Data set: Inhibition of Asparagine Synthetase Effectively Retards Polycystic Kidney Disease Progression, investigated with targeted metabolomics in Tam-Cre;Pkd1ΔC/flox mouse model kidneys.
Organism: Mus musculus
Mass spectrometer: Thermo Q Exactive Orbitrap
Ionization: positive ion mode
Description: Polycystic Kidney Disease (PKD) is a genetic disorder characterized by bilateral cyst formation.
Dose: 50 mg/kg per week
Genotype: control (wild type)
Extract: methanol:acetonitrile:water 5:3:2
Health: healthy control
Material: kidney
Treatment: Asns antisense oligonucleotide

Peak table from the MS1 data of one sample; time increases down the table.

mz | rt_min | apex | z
300.199 | 1.94 | 4.1e5 | -
107.070 | 1.94 | 3.3e5 | -
112.520 | 1.94 | 3.2e5 | -
110.521 | 1.94 | 3.1e5 | -
201.172 | 1.94 | 2.2e5 | -
285.066 | 1.94 | 1.4e5 | -
375.322 | 1.94 | 1.1e5 | -
235.701 | 1.94 | 9.9e4 | -
313.237 | 1.94 | 9.5e4 | -
165.991 | 1.94 | 9.5e4 | -
429.187 | 1.94 | 9.3e4 | -
260.132 | 1.94 | 8.4e4 | -
129.543 | 1.94 | 8.1e4 | -
150.056 | 1.94 | 7.6e4 | -
226.217 | 1.94 | 7.6e4 | -
202.016 | 1.94 | 6.7e4 | -
263.058 | 1.94 | 6.2e4 | -
545.343 | 1.94 | 5.8e4 | -
244.154 | 1.94 | 5.6e4 | -
592.397 | 1.94 | 5.5e4 | -
127.112 | 1.94 | 1.7e6 | 1
110.522 | 1.94 | 1.1e6 | -
184.986 | 1.94 | 8.0e5 | 1
145.122 | 1.94 | 6.5e5 | -
139.988 | 1.94 | 4.7e5 | -
141.983 | 1.94 | 2.0e5 | -
89.008 | 1.94 | 1.9e5 | -
89.060 | 1.94 | 1.6e5 | -
344.656 | 1.94 | 7.9e4 | -
215.128 | 1.94 | 7.2e4 | -
260.177 | 1.94 | 6.8e4 | -
251.125 | 1.94 | 5.7e4 | -
197.117 | 1.94 | 5.7e4 | -
90.507 | 1.95 | 8.0e5 | -
212.165 | 1.95 | 5.5e5 | 1
230.175 | 1.95 | 4.0e5 | -
252.157 | 1.95 | 1.3e5 | -
140.996 | 1.95 | 1.2e5 | -
288.180 | 1.95 | 8.9e4 | -
178.991 | 1.95 | 7.8e4 | -
300.290 | 1.95 | 7.0e4 | -
146.081 | 1.95 | 5.6e4 | -
443.203 | 1.95 | 5.4e4 | -
367.209 | 1.95 | 3.5e5 | 1
327.217 | 1.95 | 2.6e5 | -
207.018 | 1.95 | 2.6e5 | -
211.169 | 1.95 | 1.7e5 | -
207.159 | 1.95 | 1.6e5 | -
538.387 | 1.95 | 1.3e5 | -
415.171 | 1.95 | 1.2e5 | -
454.329 | 1.95 | 1.1e5 | -
650.403 | 1.96 | 3.0e5 | 1
552.403 | 1.96 | 1.9e5 | 1
251.162 | 1.96 | 1.6e5 | -
349.259 | 1.96 | 1.4e5 | -
618.376 | 1.96 | 6.4e4 | -
153.127 | 1.96 | 6.2e4 | -
399.764 | 1.96 | 6.2e4 | -
283.190 | 1.96 | 5.4e4 | -
242.121 | 1.96 | 1.9e5 | -
347.222 | 1.96 | 1.7e5 | -
288.199 | 1.96 | 1.1e5 | -
233.078 | 1.96 | 1.1e5 | -
366.264 | 1.96 | 8.9e4 | -
111.081 | 1.96 | 8.9e4 | -
361.201 | 1.96 | 6.6e4 | -
213.185 | 1.96 | 5.5e4 | -
232.137 | 1.97 | 1.4e6 | 1
131.534 | 1.97 | 9.4e5 | -
528.274 | 1.97 | 4.7e5 | 1
415.202 | 1.97 | 4.7e5 | 1
342.264 | 1.97 | 4.4e5 | 1
386.290 | 1.97 | 3.4e5 | 1
570.356 | 1.97 | 1.9e5 | 1
408.257 | 1.97 | 1.7e5 | -
424.759 | 1.97 | 1.6e5 | 2
349.237 | 1.97 | 1.5e5 | -
129.128 | 1.97 | 1.3e5 | -
330.163 | 1.97 | 8.4e4 | -
112.021 | 1.97 | 8.1e4 | -
179.064 | 1.97 | 8.0e4 | -
98.514 | 1.97 | 5.3e4 | -
225.149 | 1.97 | 5.3e4 | -
133.530 | 1.97 | 5.3e4 | -
183.078 | 1.97 | 7.0e5 | -
110.519 | 1.97 | 1.7e5 | -
271.274 | 1.97 | 1.4e5 | -
143.107 | 1.97 | 1.2e5 | -
444.764 | 1.97 | 9.3e4 | -
269.138 | 1.97 | 8.7e4 | -
268.063 | 1.97 | 8.5e4 | -
205.060 | 1.97 | 7.7e4 | -
109.524 | 1.97 | 6.9e4 | -
149.023 | 1.97 | 6.0e4 | -
429.740 | 1.97 | 6.0e4 | -
108.023 | 1.97 | 5.7e4 | -
223.169 | 1.97 | 5.6e4 | -
290.269 | 1.98 | 1.6e6 | 1
302.215 | 1.98 | 5.0e5 | 1
132.531 | 1.98 | 4.1e5 | -
